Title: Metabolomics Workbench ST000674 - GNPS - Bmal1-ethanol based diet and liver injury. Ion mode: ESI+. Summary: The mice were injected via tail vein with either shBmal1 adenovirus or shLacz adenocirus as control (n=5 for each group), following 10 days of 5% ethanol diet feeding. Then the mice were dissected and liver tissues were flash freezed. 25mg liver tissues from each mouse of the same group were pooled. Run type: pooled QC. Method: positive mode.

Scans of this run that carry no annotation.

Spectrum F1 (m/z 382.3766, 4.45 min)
strong (>30%): 59.062 382.377
medium (5-30%): 88.113 100.110 213.120 238.124 347.328 364.251 364.311
weak (<5%): 115.077 365.344

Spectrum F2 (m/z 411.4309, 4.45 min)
strong (>30%): 74.098 88.113
medium (5-30%): 59.063 69.069 95.092 109.103 127.113 132.137 147.115 150.028 151.023 151.030 155.106 184.070 213.194 221.188 263.233 267.281 311.297 324.329 393.384 394.293

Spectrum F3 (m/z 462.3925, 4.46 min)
strong (>30%): 427.253
medium (5-30%): 164.987 179.001 247.063 444.382 445.258 462.397
weak (<5%): 261.076

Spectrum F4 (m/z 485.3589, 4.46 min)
strong (>30%): 485.357
medium (5-30%): 425.325
weak (<5%): 59.066 133.104 219.167 425.351

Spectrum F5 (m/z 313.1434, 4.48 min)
strong (>30%): 91.055 149.026 205.088
medium (5-30%): 239.075 313.147

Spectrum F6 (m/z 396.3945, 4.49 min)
strong (>30%): 59.064 396.396

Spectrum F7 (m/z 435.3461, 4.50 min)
strong (>30%): 418.162 435.348
medium (5-30%): 153.055 295.192 309.209 323.220 337.240 365.271 379.288 417.331
weak (<5%): 179.106 249.182 267.162 281.177 291.198 319.227 333.252 351.250 375.321

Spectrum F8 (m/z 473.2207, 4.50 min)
strong (>30%): 417.159 473.223
medium (5-30%): 147.021 361.097
weak (<5%): 147.118 165.030 210.992 229.002 305.035

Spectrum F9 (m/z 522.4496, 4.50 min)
strong (>30%): 88.114 132.138 487.383 522.450
medium (5-30%): 125.000 184.071 435.343 445.374 487.350 487.417 504.354
weak (<5%): 86.099 104.110 416.289

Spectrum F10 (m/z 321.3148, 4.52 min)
strong (>30%): 321.316
medium (5-30%): 279.221 303.310
weak (<5%): 55.059 84.082 97.104 157.031

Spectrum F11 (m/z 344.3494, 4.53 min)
strong (>30%): 327.079 344.350
medium (5-30%): 251.003 327.010
weak (<5%): 98.985 152.062 153.070 174.992 215.024 233.029 327.199

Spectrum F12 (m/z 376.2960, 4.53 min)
strong (>30%): 376.299
medium (5-30%): 256.962 341.308 359.329 374.279

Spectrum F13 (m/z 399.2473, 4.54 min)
strong (>30%): 199.074 299.157 338.966
medium (5-30%): 55.060 57.073 256.963 299.173 299.188 339.350
weak (<5%): 101.097

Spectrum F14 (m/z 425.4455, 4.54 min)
strong (>30%): 88.113
medium (5-30%): 88.079 239.149 425.445
weak (<5%): 240.153 408.339

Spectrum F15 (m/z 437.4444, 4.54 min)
strong (>30%): 100.114 149.024 392.288 420.169 437.449
medium (5-30%): 55.062 71.087 83.087 88.112 150.026 167.034 168.036 280.158 317.178 318.195 350.337 377.299 391.280 407.268 419.376 419.390 420.318

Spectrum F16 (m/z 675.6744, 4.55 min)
strong (>30%): 184.074 338.342
medium (5-30%): 185.075 186.077 321.317 675.683
weak (<5%): 303.303

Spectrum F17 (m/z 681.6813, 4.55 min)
strong (>30%): 344.352 621.310
medium (5-30%): 343.355 621.332 621.442 664.454
weak (<5%): 621.397 646.546

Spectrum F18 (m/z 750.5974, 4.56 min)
strong (>30%): 413.266
medium (5-30%): 360.320

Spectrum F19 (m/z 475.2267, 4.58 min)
strong (>30%): 418.166 419.167 475.227
medium (5-30%): 147.019 306.040 335.174 361.095 363.106 417.157
weak (<5%): 148.025 210.987 223.049 230.008 271.209 279.113 362.092

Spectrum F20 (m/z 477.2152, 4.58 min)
strong (>30%): 335.178 361.096 417.160
medium (5-30%): 215.143 223.053 271.206 279.115 305.034
weak (<5%): 213.161 243.175 477.217

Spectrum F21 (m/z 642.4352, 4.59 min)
strong (>30%): 505.355 625.413 642.435
medium (5-30%): 119.086 239.239 385.297 487.343 625.326
weak (<5%): 105.070 357.258 491.343

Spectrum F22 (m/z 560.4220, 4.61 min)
strong (>30%): 560.422
medium (5-30%): 88.114
weak (<5%): 88.122

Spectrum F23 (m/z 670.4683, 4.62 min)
strong (>30%): 670.469
medium (5-30%): 119.084 239.243 385.298 487.348 505.324 512.190 625.300 625.326 625.402 629.318 640.279
weak (<5%): 184.076 357.276 385.270 435.149 487.430 505.353 625.361 625.428 635.473

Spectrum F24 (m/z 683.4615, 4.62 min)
strong (>30%): 623.316
medium (5-30%): 510.187 511.192 566.255 567.255 622.316 683.458
weak (<5%): 455.137 509.188 621.306

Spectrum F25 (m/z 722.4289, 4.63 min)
strong (>30%): 621.311 722.426
medium (5-30%): 102.129 509.187
weak (<5%): 101.109 565.249

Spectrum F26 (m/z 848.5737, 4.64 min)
strong (>30%): 830.573 848.579
medium (5-30%): 184.074 621.319
weak (<5%): 228.198

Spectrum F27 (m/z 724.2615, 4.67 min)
strong (>30%): 622.311 623.317 683.230
medium (5-30%): 102.129 567.250 621.310 724.258
weak (<5%): 103.131 509.181 511.194 566.264

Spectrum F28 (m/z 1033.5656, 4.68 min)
strong (>30%): 413.266 643.290 1033.578

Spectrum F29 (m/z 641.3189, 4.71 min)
strong (>30%): 624.320
medium (5-30%): 511.192 512.194 568.258
weak (<5%): 455.129 567.254 623.317

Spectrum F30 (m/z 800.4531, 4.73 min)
strong (>30%): 782.567
medium (5-30%): 184.073

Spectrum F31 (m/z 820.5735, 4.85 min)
strong (>30%): 637.480 761.470

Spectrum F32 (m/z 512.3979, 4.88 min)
strong (>30%): 327.201 375.328 391.357 407.353 419.352 435.351 495.374
medium (5-30%): 89.063 125.061 133.088 141.055 177.110 373.348 379.354 381.341 389.345 409.328 417.342 421.371 431.361 449.347 449.370

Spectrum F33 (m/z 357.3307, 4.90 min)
strong (>30%): 59.066 88.115 339.329 340.326
medium (5-30%): 57.073 59.062 83.089 102.132 176.947 327.038 340.232 340.264

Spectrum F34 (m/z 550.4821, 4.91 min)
strong (>30%): 88.114 550.481
medium (5-30%): 132.139 165.091 396.407 494.256 507.382
weak (<5%): 132.110 221.085 383.371 438.173 490.259 490.283 515.439 533.453

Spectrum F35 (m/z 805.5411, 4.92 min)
strong (>30%): 770.511 788.523 805.553
medium (5-30%): 219.173 334.178 352.189 552.345 570.354 622.496 746.488 787.601
weak (<5%): 184.072 496.293 514.295 620.515 621.481 714.448 732.455 745.473

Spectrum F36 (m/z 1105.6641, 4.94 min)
strong (>30%): 643.293 1105.667
medium (5-30%): 485.363

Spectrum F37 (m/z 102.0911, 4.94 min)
strong (>30%): 60.048 102.093
medium (5-30%): 58.069 60.085 74.099

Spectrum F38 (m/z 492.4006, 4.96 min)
strong (>30%): 102.129 363.172 475.299 492.404
medium (5-30%): 59.063 60.085 74.097 251.054 307.106 419.233
weak (<5%): 74.104 101.104 251.040 251.047 307.121 419.213

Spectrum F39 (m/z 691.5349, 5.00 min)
strong (>30%): 691.535
medium (5-30%): 184.074
weak (<5%): 301.148 573.248

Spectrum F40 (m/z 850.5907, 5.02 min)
strong (>30%): 832.574 850.585
medium (5-30%): 184.073
weak (<5%): 791.508

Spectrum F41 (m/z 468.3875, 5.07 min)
strong (>30%): 133.086 283.178 451.368 468.381
medium (5-30%): 89.060 177.112 239.147 433.359 433.413 451.455
weak (<5%): 88.115 102.129 195.120

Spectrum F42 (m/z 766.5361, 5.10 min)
strong (>30%): 748.528 766.535
medium (5-30%): 359.258 385.276 390.271 607.514
weak (<5%): 184.071 364.263

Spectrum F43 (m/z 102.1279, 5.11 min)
strong (>30%): 60.049 102.130
medium (5-30%): 58.069 60.085 74.100

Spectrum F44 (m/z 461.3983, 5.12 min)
strong (>30%): 461.398
medium (5-30%): 177.094 183.064 289.201 378.184 383.362 416.227 419.356 429.370 429.394
weak (<5%): 97.101 133.104 149.091 151.072 153.053 155.066 207.137 307.302 317.252 373.309 387.372 429.411

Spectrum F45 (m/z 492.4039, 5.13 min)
strong (>30%): 102.129 363.174 419.231 475.302 492.398
medium (5-30%): 59.065 149.026 251.048 307.104 369.018 475.284
weak (<5%): 60.082 88.110 100.112 101.110 236.244 397.084 411.103

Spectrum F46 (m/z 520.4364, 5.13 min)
strong (>30%): 88.113 520.440
medium (5-30%): 184.073 351.290 503.305
weak (<5%): 279.228 503.266

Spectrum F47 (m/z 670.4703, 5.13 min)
strong (>30%): 385.304 501.367 519.373 653.442 653.465 670.473
medium (5-30%): 119.084 135.073 239.234 617.511 653.378 653.421 653.488
weak (<5%): 107.086 109.103 519.348 635.470

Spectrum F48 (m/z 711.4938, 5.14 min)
strong (>30%): 59.061 528.470 652.445 652.489
medium (5-30%): 88.110 89.112

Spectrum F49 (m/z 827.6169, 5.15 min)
strong (>30%): 809.586
medium (5-30%): 184.072
weak (<5%): 185.077

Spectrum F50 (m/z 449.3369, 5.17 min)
strong (>30%): 59.064 449.336

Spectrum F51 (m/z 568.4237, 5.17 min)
strong (>30%): 568.427
medium (5-30%): 145.102 159.117 338.260 417.296 476.357 476.382
weak (<5%): 59.067 119.087 133.059 133.064 133.069 135.123 148.129 169.096 197.134 207.121 211.147 234.133 322.228 399.283 430.323

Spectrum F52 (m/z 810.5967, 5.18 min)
strong (>30%): 792.586 810.597
medium (5-30%): 184.073
weak (<5%): 625.517 750.470

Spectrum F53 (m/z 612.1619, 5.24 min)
strong (>30%): 281.053 297.083 355.072 612.164
medium (5-30%): 207.033 223.064 267.002 299.062 371.106 373.082 457.020 595.140
weak (<5%): 73.052 265.020 547.151

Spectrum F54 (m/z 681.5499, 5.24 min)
strong (>30%): 622.479 681.553
medium (5-30%): 498.488
weak (<5%): 468.478 474.467 492.471 509.185 621.315

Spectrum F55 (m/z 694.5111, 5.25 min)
strong (>30%): 694.518
medium (5-30%): 474.472 492.477 579.537 664.982
weak (<5%): 220.176 236.248 346.015 448.776 621.351 624.403 654.428 665.486

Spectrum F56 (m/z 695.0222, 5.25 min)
strong (>30%): 695.018
medium (5-30%): 474.465 475.470 492.478 493.483 665.478
weak (<5%): 162.949 236.240 252.228 280.263 346.025 357.752 449.297 579.549 580.550 611.398 654.407 655.428

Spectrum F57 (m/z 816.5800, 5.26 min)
strong (>30%): 756.554 816.574
medium (5-30%): 184.074 743.452 758.573 798.583
weak (<5%): 217.156 219.175 220.178 429.377 524.263 687.401 756.491 784.609 798.475 799.554

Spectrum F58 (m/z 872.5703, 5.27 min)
strong (>30%): 872.581
medium (5-30%): 689.511 698.529 813.504
weak (<5%): 639.455 697.524 814.605

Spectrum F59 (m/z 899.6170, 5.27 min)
strong (>30%): 899.623
medium (5-30%): 697.528 795.496
weak (<5%): 100.112 184.075 514.463 518.202 638.458 686.376 697.497 698.517 698.543 716.507 725.567 780.500 826.593 837.495 839.451 839.481 841.562 881.597 882.767

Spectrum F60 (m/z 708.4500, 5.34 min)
strong (>30%): 708.449
medium (5-30%): 88.114 621.348
weak (<5%): 415.186 525.506 649.498

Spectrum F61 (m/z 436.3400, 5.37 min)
strong (>30%): 149.023 391.286 436.346
medium (5-30%): 167.033 279.165
weak (<5%): 57.075 71.087 88.114 275.162 349.210 418.352 419.237 419.308

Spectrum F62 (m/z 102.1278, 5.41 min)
strong (>30%): 60.048 102.130
medium (5-30%): 58.068 60.085
weak (<5%): 74.099

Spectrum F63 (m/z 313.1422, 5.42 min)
strong (>30%): 91.055 149.023 205.090
medium (5-30%): 227.145
weak (<5%): 65.044
